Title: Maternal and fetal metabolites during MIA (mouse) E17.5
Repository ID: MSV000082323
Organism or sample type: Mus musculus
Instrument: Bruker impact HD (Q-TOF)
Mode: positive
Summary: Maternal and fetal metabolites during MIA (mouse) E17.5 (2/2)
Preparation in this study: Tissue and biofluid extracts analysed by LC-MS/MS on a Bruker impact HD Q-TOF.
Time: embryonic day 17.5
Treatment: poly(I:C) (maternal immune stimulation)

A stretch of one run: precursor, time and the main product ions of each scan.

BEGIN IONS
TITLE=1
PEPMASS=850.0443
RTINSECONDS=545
175.990 6
319.930 5
339.939 6
451.965 7
521.503 6
563.972 5
675.986 11
807.997 100
809.007 11
850.045 18
END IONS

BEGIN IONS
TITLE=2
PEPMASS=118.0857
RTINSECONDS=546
116.971 14
117.959 12
117.983 2
118.087 100
END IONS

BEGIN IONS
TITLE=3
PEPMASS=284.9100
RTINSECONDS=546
83.093 57
85.100 49
210.883 100
234.918 60
237.877 49
238.884 54
251.915 58
260.082 48
261.834 51
261.892 62
END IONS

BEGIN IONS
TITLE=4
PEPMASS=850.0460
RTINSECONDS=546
184.069 11
245.934 8
299.927 12
359.943 9
520.515 10
563.955 8
675.983 19
808.001 100
808.996 28
850.038 34
END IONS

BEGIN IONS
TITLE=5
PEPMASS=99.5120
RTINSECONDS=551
88.003 35
89.003 14
97.010 100
98.007 9
END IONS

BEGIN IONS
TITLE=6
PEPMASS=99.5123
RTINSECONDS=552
79.000 12
82.060 7
88.999 9
97.009 100
97.974 11
END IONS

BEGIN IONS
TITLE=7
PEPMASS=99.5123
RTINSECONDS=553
92.948 13
94.944 11
97.010 100
END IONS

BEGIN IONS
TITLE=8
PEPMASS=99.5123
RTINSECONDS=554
87.986 15
88.005 22
97.007 100
97.987 21
98.009 79
END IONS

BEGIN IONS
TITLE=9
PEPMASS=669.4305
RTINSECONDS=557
87.043 23
88.049 5
287.190 5
451.786 5
503.334 6
646.889 5
666.944 13
667.384 5
667.457 12
669.431 100
END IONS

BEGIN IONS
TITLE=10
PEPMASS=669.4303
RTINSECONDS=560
87.044 14
227.126 5
287.182 9
617.902 5
623.458 5
646.423 8
646.930 8
666.292 5
666.957 13
669.427 100
END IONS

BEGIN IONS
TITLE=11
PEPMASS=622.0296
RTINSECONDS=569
212.913 13
245.936 16
284.810 12
351.961 16
457.981 15
540.017 26
558.007 15
619.360 47
620.366 13
622.035 100
END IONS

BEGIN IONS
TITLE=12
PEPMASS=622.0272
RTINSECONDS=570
225.876 8
287.942 10
331.957 7
334.934 7
355.937 7
478.006 9
537.032 8
619.351 8
619.366 12
622.027 100
END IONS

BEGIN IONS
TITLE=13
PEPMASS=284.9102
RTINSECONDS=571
83.084 27
234.902 25
253.906 44
256.885 20
261.893 100
262.891 34
263.894 54
279.906 89
280.906 20
283.248 40
END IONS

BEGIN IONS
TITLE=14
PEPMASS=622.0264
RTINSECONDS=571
175.127 9
227.926 9
267.942 8
291.943 13
362.814 12
475.997 12
569.423 10
619.366 19
620.374 20
622.028 100
END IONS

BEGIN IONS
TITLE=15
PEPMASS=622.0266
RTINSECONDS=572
277.054 7
280.230 8
534.735 7
537.085 7
556.141 7
560.702 10
583.480 8
617.344 10
619.379 27
622.029 100
END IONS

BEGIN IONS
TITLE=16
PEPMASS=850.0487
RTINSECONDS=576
246.920 6
248.916 4
359.332 5
443.006 4
652.617 7
675.987 6
808.002 100
809.012 18
812.784 4
850.050 42
END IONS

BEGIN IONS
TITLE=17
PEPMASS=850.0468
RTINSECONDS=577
164.998 4
184.073 5
245.929 5
299.922 5
451.956 6
563.950 4
675.989 7
808.001 100
809.004 21
850.048 36
END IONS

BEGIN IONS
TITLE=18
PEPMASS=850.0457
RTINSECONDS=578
87.042 6
90.966 6
201.963 5
215.181 5
431.958 7
563.962 9
675.979 10
807.993 100
809.010 21
850.041 29
END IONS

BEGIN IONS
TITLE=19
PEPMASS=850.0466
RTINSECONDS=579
246.924 7
247.937 7
248.914 9
471.960 8
675.981 11
807.998 100
808.990 14
809.031 10
810.010 8
850.052 20
END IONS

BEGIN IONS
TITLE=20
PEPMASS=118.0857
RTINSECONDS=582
94.943 8
118.085 100
END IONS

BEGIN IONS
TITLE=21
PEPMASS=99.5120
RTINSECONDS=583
85.860 40
88.003 70
89.502 20
97.009 100
97.138 7
END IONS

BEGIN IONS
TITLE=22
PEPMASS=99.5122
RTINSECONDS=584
90.664 8
96.546 10
97.008 100
99.510 62
END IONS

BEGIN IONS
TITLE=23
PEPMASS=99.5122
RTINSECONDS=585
88.001 29
97.009 100
END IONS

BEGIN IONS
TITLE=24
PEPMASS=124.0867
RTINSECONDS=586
115.960 5
124.087 100
END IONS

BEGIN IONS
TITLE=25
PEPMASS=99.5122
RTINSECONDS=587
74.937 19
88.004 77
91.005 30
97.009 100
END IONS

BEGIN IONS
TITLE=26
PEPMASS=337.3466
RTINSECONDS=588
81.068 9
95.080 7
114.086 10
149.138 11
184.076 9
242.844 9
275.172 8
307.969 7
326.916 13
337.348 100
END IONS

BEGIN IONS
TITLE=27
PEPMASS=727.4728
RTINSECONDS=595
79.990 3
87.046 9
99.081 3
184.078 4
203.125 5
704.462 7
704.982 3
724.993 28
725.499 17
727.473 100
END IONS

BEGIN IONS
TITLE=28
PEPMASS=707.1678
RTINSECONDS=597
117.092 5
175.135 6
184.073 7
203.130 8
225.049 4
287.007 4
371.107 6
372.101 5
373.097 13
707.169 100
END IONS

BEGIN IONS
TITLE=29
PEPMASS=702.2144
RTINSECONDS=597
184.076 49
223.064 68
225.043 53
285.008 43
299.059 39
355.069 100
356.069 37
359.025 51
371.105 91
698.953 79
END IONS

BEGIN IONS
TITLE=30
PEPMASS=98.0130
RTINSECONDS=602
88.003 100
END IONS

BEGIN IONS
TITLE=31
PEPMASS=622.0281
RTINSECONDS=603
190.905 9
245.931 5
285.948 9
318.088 9
390.240 6
539.999 9
572.951 6
619.360 34
620.366 13
622.033 100
END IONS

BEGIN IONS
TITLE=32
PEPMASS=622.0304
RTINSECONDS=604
184.887 7
351.983 8
363.437 6
411.990 7
424.741 8
478.002 8
540.008 9
619.367 19
620.080 7
622.031 100
END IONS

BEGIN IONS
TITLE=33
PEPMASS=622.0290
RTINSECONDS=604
127.986 14
207.992 9
333.930 8
411.984 9
442.297 10
455.986 11
477.987 8
619.371 36
620.372 15
622.023 100
END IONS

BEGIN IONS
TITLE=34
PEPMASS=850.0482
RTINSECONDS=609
248.921 8
490.482 5
538.505 6
675.988 9
678.987 6
807.909 10
808.003 100
808.996 21
846.589 5
850.058 55
END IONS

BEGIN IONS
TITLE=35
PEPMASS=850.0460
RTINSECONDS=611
583.968 4
655.966 6
675.969 9
805.520 4
807.887 4
807.941 15
808.002 100
808.999 15
847.683 4
850.037 15
END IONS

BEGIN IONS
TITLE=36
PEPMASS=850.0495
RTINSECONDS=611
124.999 7
208.942 6
583.972 6
655.990 7
675.981 14
807.903 8
808.003 100
809.005 20
809.994 6
850.053 38
END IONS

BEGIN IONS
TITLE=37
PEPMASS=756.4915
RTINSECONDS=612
87.043 5
184.074 22
184.891 3
204.128 3
383.794 3
441.300 4
733.499 6
754.017 27
754.522 19
756.495 100
END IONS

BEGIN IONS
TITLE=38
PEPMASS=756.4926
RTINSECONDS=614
87.043 7
101.093 2
132.988 2
184.073 11
287.184 3
733.498 4
733.988 4
754.016 20
754.521 21
756.491 100
END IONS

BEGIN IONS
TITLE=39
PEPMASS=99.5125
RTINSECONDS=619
88.006 55
93.956 11
97.011 100
END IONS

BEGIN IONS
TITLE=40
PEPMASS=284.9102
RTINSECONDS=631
230.885 27
233.901 30
235.904 19
251.912 35
252.912 16
256.889 29
261.892 100
263.887 16
279.904 61
281.900 14
END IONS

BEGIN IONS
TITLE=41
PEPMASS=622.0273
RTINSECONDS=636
190.902 31
349.964 10
446.708 9
482.373 9
526.399 9
619.314 10
619.365 100
620.328 9
620.378 10
622.032 89
END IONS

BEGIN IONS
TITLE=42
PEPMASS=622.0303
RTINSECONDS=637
91.041 5
190.902 6
203.976 5
274.935 8
284.813 7
452.729 5
573.362 8
619.373 19
620.376 11
622.031 100
END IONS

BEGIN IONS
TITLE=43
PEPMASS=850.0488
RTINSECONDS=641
117.091 6
175.133 9
228.928 6
431.950 8
450.784 6
675.996 13
805.517 7
808.005 100
809.003 24
850.042 37
END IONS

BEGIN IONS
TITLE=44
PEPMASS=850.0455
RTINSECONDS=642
117.091 8
233.174 5
290.722 4
319.925 4
543.960 5
675.988 13
807.911 7
807.999 100
808.999 12
850.048 23
END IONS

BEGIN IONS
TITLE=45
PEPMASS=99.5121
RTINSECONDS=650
74.936 25
97.011 100
97.997 31
END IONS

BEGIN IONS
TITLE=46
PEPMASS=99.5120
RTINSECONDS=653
78.998 100
97.010 94
END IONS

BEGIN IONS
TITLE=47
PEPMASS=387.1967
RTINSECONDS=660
80.948 19
82.937 10
127.975 10
184.892 13
213.206 10
248.071 11
283.157 16
330.672 11
385.253 63
387.198 100
END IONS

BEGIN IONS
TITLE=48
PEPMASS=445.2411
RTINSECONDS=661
80.948 26
89.055 11
280.962 15
287.039 11
352.672 18
374.826 11
381.122 11
400.233 17
443.304 22
445.234 100
END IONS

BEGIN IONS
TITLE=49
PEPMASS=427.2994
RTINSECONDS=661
164.920 14
191.139 15
232.879 11
270.853 20
284.809 17
303.225 10
308.721 16
365.227 10
375.817 11
427.306 100
END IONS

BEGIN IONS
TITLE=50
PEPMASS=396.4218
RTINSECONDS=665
80.948 11
95.086 7
171.014 7
184.888 12
214.220 34
257.168 7
360.770 6
372.207 6
379.289 5
396.422 100
END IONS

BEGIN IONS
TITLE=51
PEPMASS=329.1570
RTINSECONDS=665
90.979 14
117.953 12
190.894 12
222.864 21
263.886 49
281.893 31
281.916 17
284.821 21
302.188 15
329.156 100
END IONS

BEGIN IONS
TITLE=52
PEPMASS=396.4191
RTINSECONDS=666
133.978 5
134.994 6
158.966 4
187.076 4
214.217 23
253.022 4
271.047 4
279.894 5
309.846 5
396.420 100
END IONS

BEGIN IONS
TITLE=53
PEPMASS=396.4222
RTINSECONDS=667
92.043 7
149.012 4
190.907 4
214.218 27
230.890 5
255.243 7
258.006 6
311.178 4
374.871 5
396.418 100
END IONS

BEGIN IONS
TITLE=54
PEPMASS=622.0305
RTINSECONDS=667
539.949 9
540.002 9
555.910 6
574.365 7
575.375 13
618.414 8
619.310 9
619.370 42
620.379 18
622.029 100
END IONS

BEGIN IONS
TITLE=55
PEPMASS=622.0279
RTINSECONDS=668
248.919 8
268.982 8
297.127 10
400.741 8
436.477 10
570.364 8
574.378 14
619.371 94
620.374 23
622.028 100
END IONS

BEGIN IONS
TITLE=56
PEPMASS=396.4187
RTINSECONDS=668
80.951 4
162.906 5
184.889 5
185.041 5
214.218 12
215.218 5
357.849 5
367.189 5
380.312 6
396.419 100
END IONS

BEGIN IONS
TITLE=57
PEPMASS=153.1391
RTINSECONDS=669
111.017 9
153.139 100
END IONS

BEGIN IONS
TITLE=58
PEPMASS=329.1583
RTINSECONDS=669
236.896 13
253.898 19
263.887 32
265.887 12
281.900 16
282.905 16
283.151 13
284.810 30
286.907 20
329.162 100
END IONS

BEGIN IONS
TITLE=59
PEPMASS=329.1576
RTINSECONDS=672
228.893 14
244.887 14
246.880 12
258.883 15
262.896 21
263.887 44
265.893 26
281.903 17
327.213 11
329.154 100
END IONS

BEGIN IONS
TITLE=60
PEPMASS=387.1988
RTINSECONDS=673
186.842 8
190.984 10
204.988 8
215.022 8
252.962 7
306.013 7
339.353 10
341.187 18
385.252 93
387.200 100
END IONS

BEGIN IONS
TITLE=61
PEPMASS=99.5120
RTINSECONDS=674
88.009 38
97.007 100
98.007 54
END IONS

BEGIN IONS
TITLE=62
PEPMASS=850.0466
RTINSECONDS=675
87.042 9
228.913 6
328.965 11
655.985 9
675.975 14
676.987 7
806.523 7
808.003 100
808.998 18
850.051 42
END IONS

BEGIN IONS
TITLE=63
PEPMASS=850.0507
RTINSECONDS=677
518.726 5
563.957 6
655.995 4
675.992 4
677.979 4
807.499 4
808.002 100
809.015 11
846.579 4
850.049 33
END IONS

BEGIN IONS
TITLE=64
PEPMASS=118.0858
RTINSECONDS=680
115.966 6
118.085 100
END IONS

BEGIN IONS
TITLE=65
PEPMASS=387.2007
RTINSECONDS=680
80.950 17
184.890 12
218.917 11
323.019 10
329.157 11
341.197 21
349.044 13
385.209 14
385.258 68
387.198 100
END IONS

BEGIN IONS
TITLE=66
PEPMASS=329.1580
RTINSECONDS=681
110.033 11
162.906 11
190.904 21
222.868 12
230.894 13
235.897 16
244.124 12
263.889 25
284.815 18
329.159 100
END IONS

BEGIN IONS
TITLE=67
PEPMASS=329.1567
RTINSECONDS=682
107.089 12
162.909 35
180.922 12
253.907 21
262.899 21
263.885 45
283.911 13
305.064 12
307.033 12
329.155 100
END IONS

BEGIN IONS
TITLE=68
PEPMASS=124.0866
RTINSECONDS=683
83.062 2
124.087 100
END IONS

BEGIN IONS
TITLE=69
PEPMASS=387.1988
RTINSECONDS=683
80.946 8
82.946 10
266.046 10
284.809 7
339.346 9
341.195 14
385.253 28
385.298 18
385.363 8
387.199 100
END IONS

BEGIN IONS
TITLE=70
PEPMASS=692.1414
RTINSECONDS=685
190.902 21
226.041 15
285.019 18
299.062 20
301.053 14
307.883 18
358.069 28
689.462 19
690.441 18
692.140 100
END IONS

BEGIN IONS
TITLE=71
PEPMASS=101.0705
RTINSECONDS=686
98.008 23
101.071 100
END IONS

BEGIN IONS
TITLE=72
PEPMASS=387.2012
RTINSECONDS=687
80.950 9
115.100 8
158.967 8
163.077 7
186.991 6
303.158 11
338.356 8
341.188 7
385.257 19
387.201 100
END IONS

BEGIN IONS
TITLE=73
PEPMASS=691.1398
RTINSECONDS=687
225.062 25
299.063 24
355.069 30
356.075 14
358.060 14
371.092 14
373.093 20
374.092 12
689.444 22
691.137 100
END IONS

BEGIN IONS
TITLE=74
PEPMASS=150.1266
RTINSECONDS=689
80.946 14
89.082 13
116.972 10
121.960 9
134.099 16
150.126 100
END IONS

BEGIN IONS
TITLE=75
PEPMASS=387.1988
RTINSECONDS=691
80.946 9
83.083 7
90.979 7
192.910 11
227.130 8
275.794 7
323.004 8
341.187 11
385.260 34
387.203 100
END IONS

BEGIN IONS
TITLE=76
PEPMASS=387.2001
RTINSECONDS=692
80.947 9
113.999 6
128.952 7
247.088 8
291.233 5
341.188 5
357.123 8
385.259 43
385.296 11
387.201 100
END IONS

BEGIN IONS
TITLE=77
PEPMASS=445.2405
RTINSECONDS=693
82.944 10
184.891 17
281.050 12
341.186 25
399.237 16
399.857 13
402.736 14
443.285 20
443.329 36
445.237 100
END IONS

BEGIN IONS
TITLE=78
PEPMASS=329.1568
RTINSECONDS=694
146.010 13
226.899 15
248.908 14
283.147 14
284.812 13
285.112 12
286.980 17
304.910 12
319.873 13
329.155 100
END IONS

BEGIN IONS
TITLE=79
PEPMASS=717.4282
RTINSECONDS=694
87.043 8
184.075 8
233.184 6
379.005 6
441.214 12
442.225 8
497.278 76
498.289 12
652.604 7
717.428 100
END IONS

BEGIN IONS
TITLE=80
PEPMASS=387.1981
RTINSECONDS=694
80.947 14
216.918 9
339.334 7
341.201 17
342.213 6
342.780 11
346.855 6
367.290 6
385.258 73
387.199 100
END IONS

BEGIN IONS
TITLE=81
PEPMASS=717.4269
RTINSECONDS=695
153.055 7
174.043 6
193.154 6
255.185 6
441.220 6
442.215 7
497.282 86
498.282 25
499.282 12
717.423 100
END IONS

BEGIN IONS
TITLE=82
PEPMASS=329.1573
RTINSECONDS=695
80.945 13
82.946 15
90.976 13
235.892 12
248.862 14
263.899 16
281.905 12
283.158 15
284.812 11
329.154 100
END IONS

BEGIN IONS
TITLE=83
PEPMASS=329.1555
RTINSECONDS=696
80.947 14
115.967 10
162.905 16
163.911 13
246.878 12
252.017 12
263.889 11
283.151 11
286.991 13
329.157 100
END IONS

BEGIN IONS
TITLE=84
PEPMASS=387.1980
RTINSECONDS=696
80.949 28
132.108 10
145.948 10
184.888 12
185.961 12
283.146 9
326.006 10
361.870 12
385.259 43
387.199 100
END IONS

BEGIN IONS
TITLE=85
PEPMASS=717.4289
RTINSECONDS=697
87.044 5
184.070 4
190.899 4
441.229 7
452.290 4
497.278 71
498.286 19
499.281 4
715.477 4
717.426 100
END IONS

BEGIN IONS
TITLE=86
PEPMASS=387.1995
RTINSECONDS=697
80.946 23
91.979 11
163.953 10
184.888 13
260.954 13
295.187 10
341.184 17
384.981 9
385.251 37
387.198 100
END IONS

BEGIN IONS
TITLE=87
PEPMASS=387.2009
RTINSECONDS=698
80.946 15
180.883 8
283.147 9
341.188 18
348.433 9
350.207 11
385.199 12
385.257 28
385.357 9
387.199 100
END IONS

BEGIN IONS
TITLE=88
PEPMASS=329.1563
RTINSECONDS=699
170.974 18
190.902 29
191.006 14
218.881 13
235.893 18
263.893 40
281.901 18
287.927 14
302.925 12
329.155 100
END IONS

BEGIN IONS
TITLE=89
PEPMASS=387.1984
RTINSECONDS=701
136.006 7
183.064 7
216.917 11
247.845 6
342.772 7
343.774 10
385.144 6
385.253 35
385.292 16
387.197 100
END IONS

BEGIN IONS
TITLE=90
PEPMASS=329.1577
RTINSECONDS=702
80.949 18
162.907 24
191.916 11
222.856 9
226.950 16
236.893 11
245.877 10
263.889 27
283.156 14
329.157 100
END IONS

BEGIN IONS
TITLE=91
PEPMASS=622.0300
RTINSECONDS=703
117.090 8
143.995 9
206.915 8
245.936 9
478.008 8
539.999 8
619.364 100
620.189 8
620.375 15
622.030 79
END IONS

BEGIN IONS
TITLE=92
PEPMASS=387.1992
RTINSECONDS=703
134.999 10
184.890 9
220.870 9
255.220 6
283.155 6
339.172 6
341.194 21
342.776 10
385.252 66
387.198 100
END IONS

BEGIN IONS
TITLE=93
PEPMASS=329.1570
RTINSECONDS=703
90.976 12
158.973 12
162.908 15
263.898 14
281.903 13
286.909 10
295.688 10
327.168 12
327.243 11
329.155 100
END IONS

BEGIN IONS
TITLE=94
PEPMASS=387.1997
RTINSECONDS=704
80.946 27
151.041 13
162.903 10
184.891 10
338.341 12
341.778 10
362.920 10
385.254 79
385.297 18
387.194 100
END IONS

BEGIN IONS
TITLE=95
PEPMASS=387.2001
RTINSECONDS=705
161.967 8
184.886 8
283.146 11
327.743 8
341.198 9
352.833 8
385.223 15
385.256 60
385.291 10
387.200 100
END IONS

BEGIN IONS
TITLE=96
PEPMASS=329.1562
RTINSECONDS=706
80.944 14
90.979 12
91.052 10
235.892 19
238.952 12
240.870 11
245.878 12
264.889 17
273.157 11
329.161 100
END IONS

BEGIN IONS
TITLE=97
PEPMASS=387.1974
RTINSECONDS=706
80.952 9
123.063 6
167.053 7
284.802 5
324.991 8
339.335 5
341.194 6
344.774 6
385.256 39
387.202 100
END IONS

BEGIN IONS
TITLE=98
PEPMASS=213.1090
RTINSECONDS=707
130.085 45
130.124 10
142.121 11
156.106 12
168.138 9
195.138 9
213.111 100
END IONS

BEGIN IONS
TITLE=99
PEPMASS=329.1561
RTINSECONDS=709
93.070 8
136.047 10
193.125 9
242.868 8
263.891 26
281.902 9
292.249 9
302.827 9
327.204 11
329.157 100
END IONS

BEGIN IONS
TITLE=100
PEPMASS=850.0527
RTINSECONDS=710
87.045 5
215.146 5
243.939 6
245.933 6
807.850 5
807.998 100
809.002 25
846.056 7
846.578 6
850.052 24
END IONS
